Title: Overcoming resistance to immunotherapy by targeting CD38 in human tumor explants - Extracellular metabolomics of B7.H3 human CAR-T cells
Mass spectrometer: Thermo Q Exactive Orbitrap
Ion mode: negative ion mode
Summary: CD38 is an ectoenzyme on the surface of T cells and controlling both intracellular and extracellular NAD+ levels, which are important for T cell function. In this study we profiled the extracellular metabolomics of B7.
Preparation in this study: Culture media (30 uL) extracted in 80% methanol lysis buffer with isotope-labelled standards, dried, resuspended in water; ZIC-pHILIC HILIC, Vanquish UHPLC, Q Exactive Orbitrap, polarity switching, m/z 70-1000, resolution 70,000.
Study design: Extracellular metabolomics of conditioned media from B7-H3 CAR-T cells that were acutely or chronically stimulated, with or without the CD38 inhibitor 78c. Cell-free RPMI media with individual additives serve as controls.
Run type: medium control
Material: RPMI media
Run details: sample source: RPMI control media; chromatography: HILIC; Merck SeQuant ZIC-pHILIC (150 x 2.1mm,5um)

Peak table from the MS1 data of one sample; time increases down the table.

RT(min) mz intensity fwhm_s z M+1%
2.18 145.087 4.6e5 5 - -
2.18 155.086 4.6e5 5 - -
2.18 183.102 4.5e5 8 - -
2.18 111.045 4.5e5 6 - -
2.18 461.141 4.0e5 6 - -
2.18 200.986 3.4e5 8 - -
2.18 283.191 3.3e5 5 - -
2.18 418.041 3.2e5 5 - -
2.18 264.984 3.2e5 8 - -
2.20 372.156 3.0e6 7 1 17
2.20 464.301 2.4e6 6 1 32
2.20 245.129 1.7e6 6 - -
2.20 174.056 1.6e6 6 - -
2.20 157.087 1.5e6 5 - -
2.20 147.056 1.5e6 7 - -
2.20 297.134 1.5e6 7 - -
2.20 195.113 1.5e6 7 - -
2.20 538.131 1.2e6 6 1 32
2.20 248.092 1.2e6 5 - -
2.20 217.042 1.1e6 5 - -
2.20 487.121 1.0e6 6 1 28
2.20 166.070 9.0e5 27 - -
2.20 255.630 7.9e5 6 - -
2.20 163.062 7.9e5 15 - -
2.20 132.056 7.7e5 7 - -
2.20 372.100 7.2e5 5 - -
2.20 203.558 6.9e5 6 - -
2.20 386.208 6.8e5 5 - -
2.20 127.076 6.3e5 5 - -
2.20 233.038 6.2e5 5 - -
2.20 315.181 5.6e5 3 - -
2.20 148.051 5.5e5 6 - -
2.20 247.108 5.5e5 5 - -
2.20 236.038 5.5e5 5 - -
2.20 154.022 5.4e5 10 - -
2.20 122.036 5.0e5 7 - -
2.20 285.125 5.0e5 5 - -
2.20 293.150 4.8e5 5 - -
2.20 273.170 4.8e5 6 - -
2.20 408.123 4.7e5 5 - -
2.20 229.098 3.9e5 8 - -
2.20 512.268 3.8e5 6 - -
2.20 150.067 3.8e5 7 - -
2.20 503.115 3.6e5 5 - -
2.20 415.067 3.6e5 5 - -
2.20 187.134 3.4e5 8 - -
2.20 230.012 3.4e5 9 - -
2.20 383.192 3.4e5 5 - -
2.20 154.087 3.3e5 9 - -
2.20 427.218 3.1e5 3 - -
2.20 175.024 2.8e5 8 - -
2.21 214.108 2.7e6 6 - -
2.21 121.040 2.6e6 5 - -
2.21 504.147 2.2e6 5 - -
2.21 213.124 8.6e5 7 - -
2.21 185.027 8.4e5 13 - -
2.21 464.185 8.3e5 6 1 21
2.21 149.060 7.2e5 20 - -
2.21 231.589 6.0e5 5 - -
2.21 152.108 5.8e5 5 - -
2.21 230.639 5.4e5 3 2 33
2.21 236.092 5.1e5 15 - -
2.21 381.211 4.4e5 8 - -
2.21 178.051 4.4e5 9 - -
2.21 318.073 4.2e5 12 - -
2.21 163.076 4.0e5 9 - -
2.21 477.117 3.6e5 9 - -
2.21 274.083 3.6e5 13 - -
2.21 462.285 3.5e5 7 - -
2.21 257.175 3.3e5 9 - -
2.21 237.133 3.1e5 5 - -
2.23 588.177 4.7e5 10 1 47
2.23 151.984 4.5e5 7 - -
2.23 184.098 3.6e5 30 - -
2.23 474.077 2.8e5 8 - -
2.25 207.012 2.1e6 14 - -
2.25 135.050 5.4e5 7 - -
2.27 391.081 1.4e6 9 1 14
2.27 202.108 4.4e5 29 - -
2.29 226.017 1.8e6 9 - -
2.29 135.045 3.9e5 15 - -
2.31 107.061 2.0e6 8 - -
2.31 407.076 5.5e5 9 1 24
2.31 208.015 2.8e5 10 - -
2.33 138.056 6.4e5 17 - -
2.33 497.092 2.8e5 16 - -
2.35 144.045 9.9e5 10 1 10
2.37 475.110 3.0e6 21 1 24
2.37 167.046 7.2e5 29 1 21
2.37 491.105 5.3e5 20 - -
2.37 115.003 2.8e5 17 - -
2.37 135.063 2.7e5 23 - -
2.39 107.061 2.2e6 10 1 7
2.39 259.033 8.5e5 24 - -
2.39 253.046 8.4e5 21 - -
2.39 232.924 7.8e5 6 - -
2.39 150.043 7.2e5 23 - -
2.39 135.051 6.7e5 16 - -
2.39 136.053 5.5e5 18 1 13
2.39 132.057 4.8e5 5 - -
